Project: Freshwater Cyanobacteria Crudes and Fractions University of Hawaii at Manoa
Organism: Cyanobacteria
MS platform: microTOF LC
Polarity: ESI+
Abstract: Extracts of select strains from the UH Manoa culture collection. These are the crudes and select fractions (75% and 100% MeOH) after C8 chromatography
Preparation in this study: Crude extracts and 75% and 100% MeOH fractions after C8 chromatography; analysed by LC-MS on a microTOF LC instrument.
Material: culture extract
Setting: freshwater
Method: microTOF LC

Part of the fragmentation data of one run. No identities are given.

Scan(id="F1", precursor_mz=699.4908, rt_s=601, data={287.1952: 17, 427.2546: 20, 428.2477: 16, 457.2572: 22, 631.4778: 23, 633.4929: 19, 669.4860: 44, 670.4891: 59, 697.5873: 21, 699.4985: 100})

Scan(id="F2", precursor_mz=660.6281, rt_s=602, data={209.1191: 49, 291.1996: 45, 373.3805: 47, 385.1238: 58, 415.3036: 49, 510.5969: 45, 527.5771: 58, 567.4224: 51, 573.5519: 85, 658.5275: 100})

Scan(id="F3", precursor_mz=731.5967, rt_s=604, data={598.5411: 11, 621.7178: 14, 626.4156: 10, 664.4578: 15, 687.4233: 12, 714.7311: 11, 728.5855: 16, 729.0148: 16, 729.4359: 15, 731.5914: 100})

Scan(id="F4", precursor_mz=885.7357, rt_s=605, data={657.5045: 10, 781.4789: 16, 837.6501: 11, 860.8022: 10, 881.6937: 26, 882.7000: 23, 882.8991: 16, 883.5118: 10, 883.7049: 100, 885.7286: 51})

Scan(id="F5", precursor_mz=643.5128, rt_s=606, data={177.0944: 29, 193.1257: 39, 265.1864: 11, 337.2367: 67, 338.2363: 32, 353.2643: 26, 409.2865: 17, 497.3820: 100, 498.3822: 38, 641.3936: 9})

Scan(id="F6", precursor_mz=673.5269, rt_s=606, data={177.0962: 23, 265.1727: 61, 266.1860: 19, 337.2369: 100, 338.2408: 19, 402.2545: 15, 425.3310: 27, 497.3847: 22, 572.4597: 18, 585.4047: 15})

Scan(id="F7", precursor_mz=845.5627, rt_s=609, data={523.2673: 26, 524.2842: 23, 540.2758: 31, 549.2438: 29, 566.2688: 32, 567.2587: 82, 568.2703: 29, 842.7104: 23, 843.7183: 31, 845.5634: 100})

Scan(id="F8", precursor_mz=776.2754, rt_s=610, data={451.3222: 45, 497.3191: 48, 705.6119: 54, 706.6310: 79, 708.5691: 50, 742.9012: 56, 772.5799: 49, 773.6093: 100, 774.5896: 93, 776.2830: 90})

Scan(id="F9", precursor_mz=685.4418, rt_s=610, data={267.2599: 81, 396.2618: 83, 415.1867: 78, 639.5605: 81, 650.5922: 92, 659.5984: 81, 665.4560: 100, 681.0366: 81, 683.4203: 100, 683.5811: 81})

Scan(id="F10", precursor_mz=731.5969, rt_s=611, data={229.1465: 16, 421.3924: 14, 664.4531: 26, 665.4699: 19, 687.4509: 14, 713.2662: 19, 727.6640: 31, 728.7891: 18, 729.5792: 33, 731.5986: 100})

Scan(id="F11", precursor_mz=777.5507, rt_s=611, data={497.3069: 41, 620.4628: 17, 706.6390: 18, 708.5784: 15, 766.2422: 18, 773.6646: 34, 774.6047: 25, 775.5791: 23, 776.0366: 43, 777.5516: 100})

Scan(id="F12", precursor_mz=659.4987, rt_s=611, data={332.3498: 26, 333.3267: 24, 527.5567: 27, 555.5350: 28, 590.5012: 52, 591.5045: 26, 613.4862: 100, 614.4828: 57, 656.6019: 29, 657.5571: 89})

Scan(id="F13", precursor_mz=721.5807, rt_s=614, data={183.1210: 16, 347.2842: 18, 397.2803: 29, 533.6829: 16, 631.7237: 21, 685.4356: 33, 695.4687: 16, 718.2290: 20, 719.6895: 23, 721.5708: 100})

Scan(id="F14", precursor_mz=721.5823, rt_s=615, data={249.1431: 12, 390.2825: 13, 397.2784: 24, 398.2745: 26, 704.9655: 12, 718.2130: 13, 718.5961: 17, 719.4554: 13, 719.6547: 24, 721.5776: 100})

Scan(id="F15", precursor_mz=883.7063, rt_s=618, data={217.1122: 11, 469.9553: 10, 482.7969: 9, 628.4762: 12, 829.6500: 10, 871.4957: 9, 879.5267: 19, 881.5480: 16, 881.7698: 21, 883.7095: 100})

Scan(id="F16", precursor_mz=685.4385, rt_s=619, data={282.2839: 6, 300.3036: 5, 301.3012: 7, 430.9328: 5, 433.2915: 5, 682.4254: 5, 682.5792: 5, 682.9465: 5, 683.8391: 6, 685.4370: 100})

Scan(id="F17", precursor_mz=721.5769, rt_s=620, data={397.2718: 79, 398.2722: 46, 516.3314: 17, 539.3527: 15, 548.4211: 16, 685.4477: 49, 686.4399: 14, 717.9612: 16, 718.6345: 18, 721.5731: 100})

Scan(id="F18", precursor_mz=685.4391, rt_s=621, data={150.1342: 2, 185.0496: 2, 581.1401: 2, 596.5933: 2, 605.3691: 2, 629.8825: 2, 666.6519: 3, 683.1509: 3, 683.5624: 2, 685.4377: 100})

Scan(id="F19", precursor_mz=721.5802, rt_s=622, data={397.2794: 63, 398.2805: 24, 399.2726: 15, 495.2673: 15, 551.3360: 12, 607.3978: 12, 685.4384: 80, 686.4708: 12, 719.5127: 11, 721.5843: 100})

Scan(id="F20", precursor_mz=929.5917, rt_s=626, data={511.3004: 24, 722.4034: 13, 767.5409: 42, 768.5408: 20, 889.1038: 13, 907.3486: 12, 926.1506: 13, 926.7821: 20, 927.7665: 18, 929.5953: 100})

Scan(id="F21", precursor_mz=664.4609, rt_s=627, data={299.9558: 12, 351.2991: 13, 360.3775: 13, 374.3789: 12, 379.3039: 13, 423.4100: 13, 565.7382: 12, 649.4708: 12, 662.5175: 12, 664.4599: 100})

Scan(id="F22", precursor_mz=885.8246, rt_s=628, data={616.4362: 19, 627.4527: 15, 700.6898: 18, 707.6340: 15, 787.5275: 19, 881.6997: 26, 881.8402: 16, 882.7874: 35, 883.2211: 16, 883.7084: 100})

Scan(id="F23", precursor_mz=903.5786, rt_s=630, data={503.2379: 32, 537.2649: 32, 538.2589: 48, 565.2432: 59, 607.2484: 36, 625.2673: 81, 626.2681: 52, 885.5730: 56, 901.7277: 67, 903.5675: 100})

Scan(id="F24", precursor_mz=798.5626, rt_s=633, data={136.1183: 100, 137.1208: 39, 334.7714: 45, 395.9193: 41, 469.2922: 42, 582.9087: 36, 716.9653: 35, 781.6530: 36, 792.7016: 45, 796.5426: 41})

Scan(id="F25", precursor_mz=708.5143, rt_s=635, data={439.2006: 89, 495.2685: 100, 496.2634: 35, 551.3303: 66, 552.3467: 38, 553.3436: 31, 607.3988: 53, 641.3734: 29, 663.4527: 52, 706.6303: 30})

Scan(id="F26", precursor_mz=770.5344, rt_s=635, data={121.0517: 31, 190.1481: 23, 487.3175: 27, 512.2885: 27, 541.3383: 23, 664.4474: 27, 748.8204: 26, 752.6105: 29, 767.5325: 93, 768.5452: 100})

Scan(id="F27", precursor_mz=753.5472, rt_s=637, data={474.3911: 10, 492.8069: 11, 497.3123: 14, 498.3092: 13, 658.0930: 7, 729.4797: 8, 750.7155: 12, 751.2598: 9, 751.4966: 15, 753.5523: 100})

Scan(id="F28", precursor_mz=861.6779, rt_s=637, data={678.4272: 11, 753.5480: 18, 766.6782: 12, 825.6946: 100, 826.6993: 41, 827.7026: 30, 857.6843: 11, 858.7042: 15, 859.6963: 18, 861.6808: 52})

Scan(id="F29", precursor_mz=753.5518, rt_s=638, data={326.1156: 7, 474.3779: 8, 497.3157: 11, 627.9002: 7, 749.6487: 7, 751.0898: 7, 751.2471: 15, 751.5107: 22, 751.6190: 10, 753.5504: 100})

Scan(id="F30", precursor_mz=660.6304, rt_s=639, data={254.1891: 76, 266.2188: 85, 301.2046: 70, 331.3396: 70, 345.2322: 73, 373.3729: 79, 396.1938: 70, 527.5474: 88, 551.3318: 100, 574.5006: 91})

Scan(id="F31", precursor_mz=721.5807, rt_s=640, data={347.2917: 18, 397.2737: 54, 398.2771: 18, 399.2779: 10, 635.4944: 6, 685.4434: 27, 686.4260: 7, 718.6238: 7, 718.8783: 8, 721.5812: 100})

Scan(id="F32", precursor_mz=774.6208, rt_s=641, data={704.5971: 24, 706.6337: 100, 707.6327: 62, 708.6407: 12, 769.4748: 14, 770.6890: 11, 771.5057: 13, 772.2358: 10, 772.5296: 19, 772.7189: 13})

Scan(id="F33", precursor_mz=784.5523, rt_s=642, data={265.1797: 22, 355.2889: 19, 693.4025: 20, 760.9929: 19, 763.2983: 22, 765.6072: 20, 781.1184: 24, 781.4870: 100, 782.4886: 39, 782.6810: 28})

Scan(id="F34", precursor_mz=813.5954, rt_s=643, data={150.1348: 100, 151.1356: 16, 682.4680: 13, 706.6351: 90, 707.6442: 17, 708.6403: 18, 740.8871: 14, 792.5264: 14, 810.4778: 13, 811.6761: 28})

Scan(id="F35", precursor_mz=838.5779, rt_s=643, data={296.2907: 23, 668.7819: 24, 694.5612: 22, 706.6478: 32, 813.7891: 27, 819.8376: 23, 822.0477: 25, 824.2972: 22, 835.5449: 30, 838.5712: 100})

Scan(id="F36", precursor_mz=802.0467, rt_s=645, data={467.2782: 44, 505.4102: 46, 663.4841: 42, 718.5910: 47, 764.9547: 43, 797.7980: 43, 798.6806: 44, 799.6433: 66, 799.7094: 85, 802.0399: 100})

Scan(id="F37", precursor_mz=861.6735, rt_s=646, data={319.2254: 10, 765.6729: 12, 825.6971: 100, 826.6980: 47, 827.7112: 18, 828.7068: 5, 857.6945: 7, 858.6842: 5, 859.6963: 7, 861.6761: 46})

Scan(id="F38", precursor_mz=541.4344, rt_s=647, data={273.2012: 11, 283.2808: 10, 287.2536: 16, 300.2760: 12, 497.4167: 11, 502.2623: 16, 503.4488: 14, 505.4647: 100, 506.4554: 58, 539.3379: 14})

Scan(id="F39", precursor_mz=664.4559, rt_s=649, data={297.1692: 24, 340.3226: 17, 354.3404: 20, 396.2183: 19, 413.3573: 21, 491.2515: 18, 495.2581: 17, 528.5363: 28, 560.3835: 19, 664.4610: 100})

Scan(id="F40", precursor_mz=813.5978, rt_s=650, data={150.1352: 100, 257.0733: 20, 706.6421: 88, 707.6357: 76, 765.7617: 20, 802.0480: 22, 809.5515: 28, 810.5780: 20, 810.7754: 21, 811.6854: 28})

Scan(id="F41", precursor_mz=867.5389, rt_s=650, data={583.2572: 30, 767.7078: 22, 825.6981: 93, 826.7064: 37, 827.7167: 93, 828.7211: 45, 863.6858: 68, 864.6829: 100, 865.6946: 70, 867.5326: 90})

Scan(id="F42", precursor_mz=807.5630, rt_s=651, data={223.8130: 9, 244.0481: 6, 511.2901: 15, 552.3094: 10, 631.5314: 10, 634.5306: 8, 738.9451: 6, 771.3857: 6, 803.6888: 9, 807.5634: 100})

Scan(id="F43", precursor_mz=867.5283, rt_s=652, data={583.2649: 47, 825.7009: 71, 826.7023: 46, 827.7088: 81, 828.7100: 36, 863.6773: 70, 864.0952: 24, 864.6824: 39, 865.7131: 30, 867.5272: 100})

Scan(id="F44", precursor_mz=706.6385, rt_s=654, data={215.0228: 19, 327.2101: 19, 412.3340: 23, 523.9640: 20, 634.0330: 26, 681.7853: 29, 704.4838: 30, 704.6663: 47, 704.9655: 19, 706.6281: 100})

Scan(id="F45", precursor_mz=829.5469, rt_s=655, data={533.2676: 64, 573.2847: 31, 801.5065: 23, 811.5395: 24, 813.8073: 24, 825.0447: 23, 827.5824: 27, 827.7975: 59, 828.0464: 45, 829.5560: 100})

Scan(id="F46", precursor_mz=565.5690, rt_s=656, data={177.0903: 26, 215.0321: 28, 281.2916: 49, 282.2805: 66, 299.3048: 26, 309.3256: 41, 310.3150: 100, 311.3224: 32, 327.3346: 61, 563.3782: 28})

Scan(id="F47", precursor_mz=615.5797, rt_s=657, data={240.2787: 9, 303.2325: 11, 310.3334: 9, 328.3411: 10, 427.3147: 9, 439.9648: 10, 579.5891: 10, 613.3696: 13, 613.5135: 19, 615.5746: 100})

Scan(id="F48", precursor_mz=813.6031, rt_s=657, data={150.1320: 100, 497.3076: 31, 551.8750: 21, 604.4821: 17, 705.6260: 24, 706.6355: 94, 707.6328: 67, 708.6359: 36, 809.7440: 29, 811.7316: 29})

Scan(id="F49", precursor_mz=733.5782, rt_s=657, data={400.2818: 24, 537.4890: 24, 662.6142: 18, 664.4593: 58, 704.4747: 35, 713.5216: 24, 716.0610: 27, 718.7074: 25, 731.5733: 23, 733.5837: 100})

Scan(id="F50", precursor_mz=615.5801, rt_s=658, data={283.2701: 9, 300.2760: 9, 348.2828: 8, 483.4554: 9, 571.5144: 11, 603.0880: 10, 611.5239: 9, 613.5175: 9, 613.8433: 9, 615.5803: 100})

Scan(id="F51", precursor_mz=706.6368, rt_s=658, data={301.2820: 25, 365.3439: 17, 391.4167: 17, 398.3965: 15, 412.3340: 13, 548.4958: 12, 663.4513: 14, 702.4965: 17, 703.2232: 21, 706.6393: 100})

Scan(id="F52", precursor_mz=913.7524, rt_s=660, data={535.2892: 25, 613.4801: 28, 617.4971: 24, 736.6768: 26, 854.5295: 27, 909.7357: 86, 910.7245: 75, 911.3697: 51, 911.7397: 100, 913.7415: 86})

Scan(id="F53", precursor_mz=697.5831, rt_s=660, data={301.0875: 14, 317.2098: 12, 401.3126: 31, 402.3250: 17, 416.4345: 13, 444.3882: 12, 695.2166: 18, 695.6014: 21, 695.8677: 17, 697.5842: 100})

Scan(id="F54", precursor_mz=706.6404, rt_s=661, data={217.1216: 20, 223.1364: 31, 254.2907: 18, 263.2628: 20, 661.4496: 16, 703.5507: 21, 703.7305: 19, 704.6710: 20, 704.9824: 18, 706.6305: 100})

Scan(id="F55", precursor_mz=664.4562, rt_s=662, data={234.1916: 10, 286.2173: 12, 372.1989: 12, 551.3510: 14, 556.5421: 14, 602.5402: 11, 611.3662: 16, 661.4765: 11, 662.5053: 18, 664.4526: 100})

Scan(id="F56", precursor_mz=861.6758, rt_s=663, data={319.2251: 24, 765.6688: 34, 767.6857: 26, 825.7003: 100, 826.7070: 61, 827.7095: 94, 828.7046: 66, 857.6999: 24, 859.6893: 50, 861.6646: 55})

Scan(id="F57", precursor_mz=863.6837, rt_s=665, data={583.2483: 21, 765.6856: 19, 766.6871: 20, 825.6954: 100, 826.7026: 52, 827.7164: 85, 828.7122: 39, 829.7183: 21, 861.6896: 29, 863.6895: 82})

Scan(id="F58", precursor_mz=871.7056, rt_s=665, data={335.2264: 19, 583.2607: 33, 612.2809: 38, 629.4781: 23, 803.2942: 17, 867.5342: 97, 868.5418: 69, 869.5170: 27, 869.7186: 55, 871.7002: 100})

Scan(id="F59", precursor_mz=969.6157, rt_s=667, data={511.2860: 21, 703.1218: 15, 791.0197: 13, 807.5693: 34, 808.5613: 37, 861.8311: 13, 867.5203: 20, 964.6689: 13, 967.5467: 18, 969.6234: 100})

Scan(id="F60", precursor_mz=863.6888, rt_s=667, data={319.2225: 20, 611.2776: 29, 825.7050: 100, 826.7040: 44, 827.7156: 88, 828.7167: 52, 829.7266: 20, 859.7086: 18, 861.6812: 61, 863.6786: 61})
